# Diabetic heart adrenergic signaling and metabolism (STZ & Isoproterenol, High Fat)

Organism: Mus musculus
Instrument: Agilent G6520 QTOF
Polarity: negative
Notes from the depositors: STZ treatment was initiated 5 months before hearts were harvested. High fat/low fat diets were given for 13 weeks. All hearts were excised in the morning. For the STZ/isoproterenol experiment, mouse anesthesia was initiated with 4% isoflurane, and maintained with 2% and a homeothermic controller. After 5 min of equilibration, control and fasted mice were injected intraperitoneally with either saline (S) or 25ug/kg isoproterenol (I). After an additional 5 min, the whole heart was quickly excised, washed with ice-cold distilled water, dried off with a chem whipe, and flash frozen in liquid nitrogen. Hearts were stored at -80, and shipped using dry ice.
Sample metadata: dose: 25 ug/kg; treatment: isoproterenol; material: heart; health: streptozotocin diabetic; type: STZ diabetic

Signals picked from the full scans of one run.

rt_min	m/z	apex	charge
2.31	709.915	6.0e3	-
2.31	116.920	5.6e3	1
2.33	681.496	3.5e4	-
2.33	614.503	2.8e4	1
2.33	642.530	1.5e4	1
2.33	640.519	1.5e4	1
2.33	668.548	5.3e3	-
2.34	441.113	2.6e4	1
2.34	211.068	5.3e3	1
2.36	313.084	2.7e4	1
2.36	264.147	2.1e4	1
2.38	530.280	9.0e4	1
2.38	277.108	1.1e4	1
2.38	514.284	8.5e3	-
2.38	592.337	6.3e3	2
2.39	552.288	7.0e4	1
2.39	121.032	2.6e4	-
2.39	528.286	1.5e4	1
2.39	327.217	1.1e4	1
2.39	1123.624	8.0e3	1
2.39	1193.639	6.7e3	1
2.39	1048.533	5.0e3	-
2.41	626.322	4.6e5	1
2.41	578.322	2.1e5	1
2.41	481.216	3.1e4	1
2.41	504.288	3.1e4	1
2.41	433.217	2.5e4	1
2.41	598.293	2.1e4	1
2.41	538.328	1.8e4	1
2.41	630.321	1.5e4	1
2.41	1121.632	1.3e4	-
2.41	506.303	1.2e4	1
2.41	513.205	8.8e3	-
2.41	1097.612	8.3e3	-
2.41	457.217	8.3e3	1
2.41	1149.667	8.1e3	1
2.41	976.534	7.8e3	1
2.41	507.233	7.7e3	-
2.41	303.218	7.3e3	1
2.41	1004.564	6.2e3	1
2.41	483.229	6.1e3	1
2.41	550.292	5.5e3	-
2.41	295.213	5.2e3	-
2.43	554.322	3.6e5	1
2.43	435.232	2.1e4	1
2.43	152.986	7.4e3	-
2.43	459.231	7.1e3	-
2.43	1073.629	5.7e3	1
2.43	518.301	5.4e3	-
2.43	1101.660	5.2e3	1
2.43	793.525	5.1e3	-
2.44	582.354	3.2e5	1
2.44	556.304	1.0e5	1
2.44	480.289	5.9e4	1
2.44	508.319	5.0e4	1
2.44	494.305	1.3e4	1
2.44	463.263	1.1e4	-
2.44	1077.660	9.9e3	1
2.44	540.317	9.3e3	-
2.44	533.280	7.7e3	-
2.44	928.534	5.1e3	1
2.46	584.339	8.2e4	1
2.46	409.218	4.8e4	1
2.46	437.248	4.8e4	1
2.46	560.309	2.5e4	1
2.46	932.566	1.1e4	1
2.46	522.335	1.0e4	1
2.46	464.272	8.3e3	1
2.46	904.535	6.5e3	1
2.46	960.594	5.4e3	1
2.48	1053.626	7.9e3	1
2.53	111.012	3.0e4	1
2.63	498.910	1.5e4	1
2.74	243.049	1.5e4	-
2.74	489.257	8.0e3	1
2.78	279.025	2.4e4	1
2.78	302.052	9.7e3	1
2.84	582.214	2.2e4	1
2.88	327.217	2.9e4	1
2.88	1071.508	8.4e3	1
2.89	524.258	8.1e5	1
2.89	1049.527	3.3e4	1
2.89	473.263	6.4e3	1
2.89	546.238	5.9e3	1
2.93	421.209	4.7e5	1
2.93	500.258	1.2e5	1
2.93	1025.526	9.9e3	1
2.93	303.218	6.8e3	1
2.93	326.094	6.5e3	-
2.94	460.264	1.8e4	1
2.94	196.027	5.4e3	1
2.96	462.279	5.4e4	1
2.96	121.022	8.6e3	-
2.96	321.193	6.3e3	1
2.97	1005.559	6.8e3	1
2.99	368.960	2.9e4	1
2.99	307.180	5.2e3	1
3.01	478.274	8.0e4	1
3.01	476.258	7.6e4	1
3.01	436.265	7.4e4	1
3.01	450.277	5.5e3	1
3.04	464.295	5.3e4	-
3.06	480.290	2.2e5	1
3.06	293.165	2.7e4	1
3.07	452.259	7.7e4	1
3.07	283.250	1.2e4	1
3.07	353.187	5.9e3	1
3.07	207.058	5.4e3	-
3.09	309.160	8.7e3	1
3.11	134.038	2.0e4	1
3.11	538.244	8.5e3	1
3.11	279.149	8.2e3	1
3.16	287.147	6.8e3	-
3.17	465.287	8.1e4	1
3.17	265.134	6.0e4	1
3.17	339.184	3.7e4	1
3.22	865.479	9.8e3	-
3.22	239.055	5.5e3	1
3.26	325.169	1.9e5	1
3.26	207.127	9.9e3	1
3.26	183.001	7.5e3	-
3.27	175.033	8.1e3	-
3.32	311.154	1.9e5	1
3.39	390.251	3.6e4	1
3.41	297.138	4.9e4	1
3.42	817.473	2.3e4	1
3.44	388.234	1.3e4	1
3.46	980.985	2.6e4	-
3.46	223.088	5.8e3	-
3.47	407.277	2.2e4	1
3.49	386.220	2.9e4	1
3.49	405.138	6.5e3	-
3.49	409.291	5.6e3	-
3.51	979.982	1.2e5	-
3.52	258.061	8.2e3	-
3.54	888.543	6.0e4	1
3.54	362.221	1.0e4	-
3.54	860.512	5.1e3	-
3.56	814.505	9.4e3	1
3.56	157.027	8.3e3	1
3.57	900.543	6.2e3	1
3.59	864.501	5.1e4	1
3.59	793.485	7.1e3	1
3.60	222.086	1.1e4	-
3.62	355.248	4.6e4	1
3.62	209.073	1.5e4	-
3.62	867.502	1.1e4	-
3.65	357.263	3.9e4	1
3.67	866.501	2.4e4	-
3.69	359.277	7.6e3	1
3.69	343.247	5.3e3	1
3.70	363.193	2.6e4	1
3.72	365.197	1.3e4	1
3.74	327.217	3.7e6	1
3.74	1156.754	1.3e4	1
3.75	331.247	2.1e5	1
3.75	507.275	7.3e4	1
3.77	329.233	1.3e6	1
3.77	509.288	2.0e4	1
3.77	333.260	1.6e4	1
3.77	385.177	5.5e3	-
3.79	1158.766	8.5e3	1
3.80	769.474	8.7e4	1
3.80	325.200	5.9e3	-
3.82	130.079	2.7e5	1
3.82	335.279	8.7e3	-
3.87	310.136	2.6e4	-
3.87	315.216	1.5e4	1
3.89	303.219	1.4e6	1
3.89	198.996	1.8e4	1
3.90	305.233	3.4e5	1
3.90	307.249	1.3e5	1
3.90	1132.754	6.8e3	1
3.94	483.276	2.7e4	1
3.95	309.265	1.7e5	1
3.97	819.489	1.1e4	1
3.99	301.203	2.9e5	1
3.99	181.060	8.1e3	-
4.00	295.249	2.3e4	1
4.00	293.233	9.1e3	-
4.00	339.191	7.2e3	-
4.00	481.263	7.0e3	1
4.02	216.024	7.0e3	-
4.05	281.234	5.1e6	1
4.05	795.490	6.6e3	1
4.05	377.218	5.3e3	1
4.07	215.021	8.6e4	-
4.09	461.291	3.5e4	1
4.09	337.295	2.0e4	1
4.09	368.094	7.0e3	-
4.10	1108.757	4.1e4	1
4.10	583.446	6.8e3	1
4.12	375.205	9.3e3	1
4.12	742.511	6.0e3	-
4.14	279.220	1.3e7	1
4.14	283.250	1.4e6	1
4.14	280.368	1.9e5	-
4.14	459.277	1.1e5	1
4.14	179.046	8.2e4	1
4.14	217.019	3.1e4	-
4.14	89.018	1.5e4	-
4.14	581.432	1.1e4	1
4.14	315.195	8.8e3	-
4.14	463.306	8.3e3	1
4.15	774.516	1.4e5	1
4.15	766.511	1.3e5	1
4.15	792.523	1.4e4	1
4.15	366.092	1.2e4	-
4.15	161.035	7.0e3	-
4.15	784.463	5.4e3	1
4.17	367.089	4.5e4	-
4.17	817.496	7.9e3	-
4.19	269.235	8.8e4	1
4.19	1060.758	2.1e4	1
4.19	1084.757	1.8e4	1
4.20	277.204	1.2e6	1
4.20	267.219	3.8e4	1
4.20	457.263	8.6e3	1
4.22	311.280	3.0e4	1
4.22	275.188	2.8e4	1
4.22	351.206	9.8e3	1
4.23	255.220	5.6e6	1
4.23	172.981	2.2e4	1
4.23	435.278	1.8e4	1
4.23	265.204	1.2e4	1
4.23	1176.196	1.2e4	1
4.23	1036.759	7.5e3	1
4.25	253.205	3.8e5	1
4.25	321.029	2.7e4	1
4.27	816.502	1.4e4	-
4.27	818.498	6.6e3	-
4.28	251.189	2.1e5	1
4.28	241.205	1.0e5	1
4.28	295.214	4.2e4	1
4.28	343.212	1.4e4	1
4.28	143.027	5.1e3	-
4.30	239.189	1.2e4	1
4.32	249.173	5.0e4	1
4.32	555.251	5.8e3	1
4.33	113.017	1.5e4	1
4.33	59.010	8.2e3	-
4.35	296.121	3.2e4	1
4.37	227.189	2.3e5	1
4.37	771.489	2.4e4	-
4.37	247.158	9.7e3	1
4.38	319.212	1.5e4	1
4.38	269.203	1.1e4	-
4.38	511.283	8.1e3	1
4.40	225.174	5.4e4	1
4.40	166.019	2.0e4	-
4.40	293.198	1.5e4	1
4.42	509.267	1.8e4	1
4.42	772.493	1.2e4	-
4.42	109.022	8.8e3	1
4.43	188.975	3.3e4	-
4.47	116.064	4.8e5	1
4.48	267.183	3.3e4	1
4.48	405.138	8.5e3	-
4.48	317.197	7.3e3	1
4.50	223.158	5.5e4	1
4.50	310.111	3.2e4	1
4.50	365.326	1.2e4	-
4.52	507.252	2.3e4	1
4.52	213.174	1.1e4	1
4.53	130.055	6.3e4	-
4.58	299.243	6.2e3	1
4.58	911.591	5.4e3	1
4.60	88.034	5.2e4	-
4.62	483.253	1.6e4	1
4.65	243.183	9.1e3	1
4.65	221.143	5.3e3	-
4.68	241.169	3.0e4	-
4.68	407.273	5.1e3	1
4.70	297.229	1.4e4	-
4.70	339.311	1.3e4	-
4.72	295.213	3.3e4	1
4.73	199.159	2.9e4	1
4.73	242.172	5.4e3	-
4.77	153.010	5.1e3	-
4.82	188.010	9.6e3	-
4.83	135.022	9.2e4	1
4.83	239.152	8.1e4	1
4.83	197.143	1.1e4	1
4.87	164.062	3.5e4	-
4.87	203.071	1.3e4	1
4.96	293.165	1.5e4	-
4.98	237.137	7.4e3	1
4.98	152.035	5.6e3	-
5.00	267.147	9.5e3	-
5.03	125.010	1.1e4	-
5.05	282.070	5.7e3	-
5.06	283.099	3.3e4	-
5.08	299.073	5.4e3	1
5.10	215.153	1.4e4	1
5.13	311.208	6.4e3	-
5.15	148.034	1.3e4	-
5.16	112.044	9.1e3	1
5.21	213.137	4.2e4	1
5.23	840.510	4.9e4	1
5.23	935.591	4.8e4	-
5.23	937.597	9.2e3	1
5.25	472.158	8.2e3	-
5.26	171.128	1.2e4	1
5.26	843.521	9.7e3	-
5.33	936.594	2.8e4	-
5.48	864.545	7.3e4	-
5.51	1073.602	7.5e3	1
5.53	114.048	1.2e4	-
5.53	742.511	7.2e3	1
5.54	865.548	4.0e4	-
5.56	420.107	1.3e4	1
5.58	267.060	3.9e5	1
5.58	303.036	1.8e4	-
5.58	1072.599	1.2e4	-
5.58	535.133	6.2e3	-
5.59	291.153	1.5e4	-
5.61	313.224	6.5e3	-
5.61	305.033	6.5e3	1
5.63	173.108	5.5e3	-
5.64	157.114	4.7e4	1
5.64	269.065	6.7e3	-
5.71	428.161	2.1e4	-
5.73	135.023	5.6e4	-
5.73	866.536	3.2e4	1
5.79	221.070	6.5e3	-
5.81	745.475	4.2e4	1
5.86	464.136	5.7e3	1
5.88	187.123	2.1e4	-
5.88	325.017	1.0e4	-
5.88	804.524	6.1e3	-
5.89	220.107	7.4e3	-
5.99	179.046	2.1e4	-
6.01	146.073	2.4e4	1
6.01	196.063	6.6e3	1
6.01	59.010	5.3e3	-
6.03	786.480	4.3e4	1
6.06	788.501	7.3e3	-
6.08	311.208	5.6e3	-
6.14	848.551	1.1e4	-
6.19	849.554	5.7e3	-
6.27	824.510	6.9e3	-
6.29	367.342	5.9e3	1
6.44	850.549	9.4e3	-
6.64	377.069	1.4e4	-
6.69	379.069	5.3e3	1
6.72	816.540	3.6e4	1
6.74	818.526	2.8e4	-
6.74	793.510	1.2e4	-
6.76	794.504	1.1e4	1
6.76	845.555	6.1e3	-
6.76	826.521	5.7e3	-
6.79	792.507	2.7e4	-
6.81	770.485	1.5e4	1
6.87	819.527	1.3e4	-
6.92	844.535	7.4e3	-
6.97	820.524	6.3e3	-
7.02	643.264	6.3e3	1
7.04	145.078	8.9e3	-
7.07	209.996	8.8e3	1
7.14	180.056	2.8e4	1
7.24	619.265	9.5e4	1
7.29	159.093	1.2e4	1
7.30	599.296	3.7e4	1
7.39	149.977	5.4e3	-
7.42	182.002	3.8e4	1
7.48	595.265	1.4e4	1
7.52	175.033	8.9e3	-
7.72	574.457	8.9e3	-
7.75	536.483	1.1e4	1
7.75	883.503	8.9e3	1
7.78	747.490	9.1e4	1
7.80	857.488	7.4e3	1
7.82	572.458	2.1e4	1
8.03	131.063	4.2e4	1
8.05	868.534	7.0e3	-
8.13	181.955	9.0e3	-
8.15	894.559	6.4e3	-
8.20	242.163	1.1e5	1
8.23	564.974	5.8e3	1
8.25	417.982	1.2e4	1
8.31	180.023	5.1e3	-
8.33	773.503	8.5e3	1
8.61	210.032	7.5e3	-
8.73	1125.088	1.1e4	-
8.73	1187.594	9.0e3	-
8.73	878.059	6.6e3	-
8.74	624.042	5.1e4	1
8.74	117.048	2.6e4	-
8.74	875.066	2.5e4	-
8.76	749.053	1.0e5	-
8.76	751.050	3.3e4	1
8.76	501.028	3.0e4	-
8.76	500.033	2.1e4	-
8.76	1186.595	7.7e3	2
8.76	1198.584	5.9e3	-
8.76	1125.588	5.1e3	-
8.78	106.974	6.5e3	-
8.78	172.088	6.0e3	-
8.79	249.009	1.7e5	1
8.79	874.065	1.0e5	-
